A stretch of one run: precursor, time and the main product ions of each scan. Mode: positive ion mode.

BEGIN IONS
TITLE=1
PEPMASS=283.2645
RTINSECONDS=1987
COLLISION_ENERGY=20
73.028 100
END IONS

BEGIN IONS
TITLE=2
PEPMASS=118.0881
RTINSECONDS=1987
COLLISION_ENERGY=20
72.080 100
END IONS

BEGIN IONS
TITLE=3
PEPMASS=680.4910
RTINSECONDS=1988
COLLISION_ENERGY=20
665.454 14
664.458 57
663.453 100
608.392 14
607.396 25
END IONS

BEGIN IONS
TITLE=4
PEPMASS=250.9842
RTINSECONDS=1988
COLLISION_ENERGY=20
250.988 53
241.987 68
223.975 100
196.966 64
END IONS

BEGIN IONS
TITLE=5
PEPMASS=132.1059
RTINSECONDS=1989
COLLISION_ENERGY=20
86.096 100
END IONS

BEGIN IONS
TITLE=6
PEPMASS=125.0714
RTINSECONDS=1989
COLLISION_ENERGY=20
125.071 100
END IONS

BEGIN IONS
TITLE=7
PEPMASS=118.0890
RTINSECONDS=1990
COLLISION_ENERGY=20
72.080 100
END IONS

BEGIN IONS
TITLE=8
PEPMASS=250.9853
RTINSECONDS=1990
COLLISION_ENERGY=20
250.986 48
241.987 91
223.976 100
196.966 56
END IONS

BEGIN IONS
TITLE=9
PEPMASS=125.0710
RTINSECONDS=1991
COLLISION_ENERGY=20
125.072 100
END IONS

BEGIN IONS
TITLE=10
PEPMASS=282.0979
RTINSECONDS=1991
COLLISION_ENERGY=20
282.100 100
END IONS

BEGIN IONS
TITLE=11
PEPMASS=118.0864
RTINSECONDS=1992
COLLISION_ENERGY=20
72.081 100
END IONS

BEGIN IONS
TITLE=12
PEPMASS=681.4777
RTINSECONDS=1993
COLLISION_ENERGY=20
665.460 15
664.455 47
663.455 100
607.392 18
END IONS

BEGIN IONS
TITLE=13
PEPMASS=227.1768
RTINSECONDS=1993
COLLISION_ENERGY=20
95.086 100
83.085 40
81.069 52
67.054 43
END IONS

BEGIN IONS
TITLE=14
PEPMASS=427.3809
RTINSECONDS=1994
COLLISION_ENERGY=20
393.244 100
313.274 76
155.010 54
END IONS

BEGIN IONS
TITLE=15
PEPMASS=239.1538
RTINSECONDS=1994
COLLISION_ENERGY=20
160.097 100
END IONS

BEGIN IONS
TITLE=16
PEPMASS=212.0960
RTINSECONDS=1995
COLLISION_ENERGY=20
212.094 100
END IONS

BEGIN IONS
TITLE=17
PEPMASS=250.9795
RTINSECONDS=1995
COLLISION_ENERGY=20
241.986 100
223.976 96
196.965 59
END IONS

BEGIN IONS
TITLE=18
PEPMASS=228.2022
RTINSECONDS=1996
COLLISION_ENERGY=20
109.101 45
95.085 100
END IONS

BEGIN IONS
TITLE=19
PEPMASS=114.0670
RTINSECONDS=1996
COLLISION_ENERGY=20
114.066 100
70.065 90
END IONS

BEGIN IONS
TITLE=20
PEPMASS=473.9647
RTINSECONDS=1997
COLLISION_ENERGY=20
473.956 100
END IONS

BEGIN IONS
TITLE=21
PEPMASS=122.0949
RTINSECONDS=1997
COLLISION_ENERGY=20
122.096 100
END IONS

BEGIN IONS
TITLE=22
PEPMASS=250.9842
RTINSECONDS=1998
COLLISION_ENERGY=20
250.986 58
241.988 94
223.977 100
196.965 69
END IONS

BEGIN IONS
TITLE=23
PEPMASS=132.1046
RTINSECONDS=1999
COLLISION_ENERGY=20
86.096 100
END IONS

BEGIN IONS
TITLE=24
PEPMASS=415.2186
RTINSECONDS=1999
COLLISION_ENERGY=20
119.086 100
END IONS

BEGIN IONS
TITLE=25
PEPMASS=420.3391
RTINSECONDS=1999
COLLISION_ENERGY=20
171.138 100
71.085 39
END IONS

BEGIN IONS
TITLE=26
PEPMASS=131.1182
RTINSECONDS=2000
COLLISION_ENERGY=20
131.117 19
86.096 100
END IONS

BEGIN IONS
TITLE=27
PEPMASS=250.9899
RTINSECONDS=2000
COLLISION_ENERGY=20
250.987 40
241.987 75
223.977 100
196.966 52
END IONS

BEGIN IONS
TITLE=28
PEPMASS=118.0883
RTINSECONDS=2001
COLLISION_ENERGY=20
72.081 100
END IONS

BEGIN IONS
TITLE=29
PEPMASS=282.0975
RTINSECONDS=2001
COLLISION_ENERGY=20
282.101 100
END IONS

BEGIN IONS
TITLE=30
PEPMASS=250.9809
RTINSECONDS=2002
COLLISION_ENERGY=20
241.986 86
223.977 100
196.965 53
END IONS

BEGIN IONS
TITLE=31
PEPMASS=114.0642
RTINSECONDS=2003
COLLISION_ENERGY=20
114.067 96
70.065 100
END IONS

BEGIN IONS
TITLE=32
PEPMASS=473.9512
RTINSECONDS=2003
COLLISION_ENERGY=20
473.956 100
464.958 74
END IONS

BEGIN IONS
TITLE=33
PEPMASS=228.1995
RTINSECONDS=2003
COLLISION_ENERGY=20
109.101 47
95.086 100
81.070 44
67.054 44
END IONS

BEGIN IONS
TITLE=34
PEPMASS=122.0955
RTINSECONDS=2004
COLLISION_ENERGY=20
122.097 100
END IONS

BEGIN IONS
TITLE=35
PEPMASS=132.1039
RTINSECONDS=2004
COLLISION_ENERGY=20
89.071 21
86.097 100
END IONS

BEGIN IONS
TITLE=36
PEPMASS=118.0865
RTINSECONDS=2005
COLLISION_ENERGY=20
72.081 100
END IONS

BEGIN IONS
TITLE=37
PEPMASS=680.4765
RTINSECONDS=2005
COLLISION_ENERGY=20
665.461 10
664.459 52
663.454 100
607.401 19
END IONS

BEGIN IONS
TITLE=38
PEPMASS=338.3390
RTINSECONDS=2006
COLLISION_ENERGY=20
338.341 100
90.055 80
END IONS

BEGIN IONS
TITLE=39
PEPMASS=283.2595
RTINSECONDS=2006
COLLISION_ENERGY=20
73.029 100
END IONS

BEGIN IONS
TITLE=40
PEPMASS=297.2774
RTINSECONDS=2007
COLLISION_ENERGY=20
95.086 100
END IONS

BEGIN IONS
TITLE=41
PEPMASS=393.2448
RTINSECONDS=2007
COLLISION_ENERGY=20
149.022 100
END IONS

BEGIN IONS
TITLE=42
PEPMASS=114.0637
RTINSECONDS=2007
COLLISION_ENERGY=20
114.066 100
70.065 59
END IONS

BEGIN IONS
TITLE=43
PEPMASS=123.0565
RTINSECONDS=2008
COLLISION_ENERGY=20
122.096 100
END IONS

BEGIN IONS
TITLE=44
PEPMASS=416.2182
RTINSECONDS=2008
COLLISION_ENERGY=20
135.080 27
119.086 100
END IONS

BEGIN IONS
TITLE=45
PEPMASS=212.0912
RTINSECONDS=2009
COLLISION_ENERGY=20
212.095 100
END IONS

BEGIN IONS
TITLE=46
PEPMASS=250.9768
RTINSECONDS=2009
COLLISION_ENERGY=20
241.987 100
223.975 85
196.966 66
END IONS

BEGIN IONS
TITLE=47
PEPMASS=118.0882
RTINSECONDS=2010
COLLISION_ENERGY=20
72.081 100
70.065 15
END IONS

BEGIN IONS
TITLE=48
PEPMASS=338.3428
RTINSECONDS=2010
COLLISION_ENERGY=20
338.343 92
90.054 100
END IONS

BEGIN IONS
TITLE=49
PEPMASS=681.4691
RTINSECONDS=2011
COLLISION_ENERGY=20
665.461 13
664.459 49
663.452 100
608.393 9
607.396 22
END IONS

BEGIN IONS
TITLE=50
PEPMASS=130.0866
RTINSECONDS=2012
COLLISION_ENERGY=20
89.071 24
86.096 100
END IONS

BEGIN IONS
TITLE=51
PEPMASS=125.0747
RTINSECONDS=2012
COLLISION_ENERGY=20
125.070 100
END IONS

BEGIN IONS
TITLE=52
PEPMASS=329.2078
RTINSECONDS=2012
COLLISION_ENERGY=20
311.294 38
91.054 100
END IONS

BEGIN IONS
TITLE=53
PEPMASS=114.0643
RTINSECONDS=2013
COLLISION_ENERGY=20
114.067 100
70.065 93
END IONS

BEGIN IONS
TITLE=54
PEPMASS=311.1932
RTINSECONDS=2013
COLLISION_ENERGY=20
91.054 100
END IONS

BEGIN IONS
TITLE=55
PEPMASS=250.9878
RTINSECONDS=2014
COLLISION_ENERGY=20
250.987 71
241.987 89
223.975 100
196.964 48
END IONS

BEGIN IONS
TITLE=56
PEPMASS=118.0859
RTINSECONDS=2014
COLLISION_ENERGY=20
72.081 100
70.066 20
END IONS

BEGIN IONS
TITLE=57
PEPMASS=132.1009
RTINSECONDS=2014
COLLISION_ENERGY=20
86.096 100
END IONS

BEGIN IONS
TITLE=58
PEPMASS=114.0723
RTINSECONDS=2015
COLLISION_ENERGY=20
70.065 100
END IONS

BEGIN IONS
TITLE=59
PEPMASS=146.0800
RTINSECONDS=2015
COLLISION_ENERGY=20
121.967 100
END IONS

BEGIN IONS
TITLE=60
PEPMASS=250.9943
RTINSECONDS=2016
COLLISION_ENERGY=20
241.985 90
223.975 100
196.965 64
END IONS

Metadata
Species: Homo sapiens
MS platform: Bruker Impact II QqTOF
Method: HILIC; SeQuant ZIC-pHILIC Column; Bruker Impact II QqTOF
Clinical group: compensated NAFLD-related cirrhosis
Material: serum
This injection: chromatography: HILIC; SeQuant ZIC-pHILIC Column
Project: Cirrhosis-related metabolomics study
Accession: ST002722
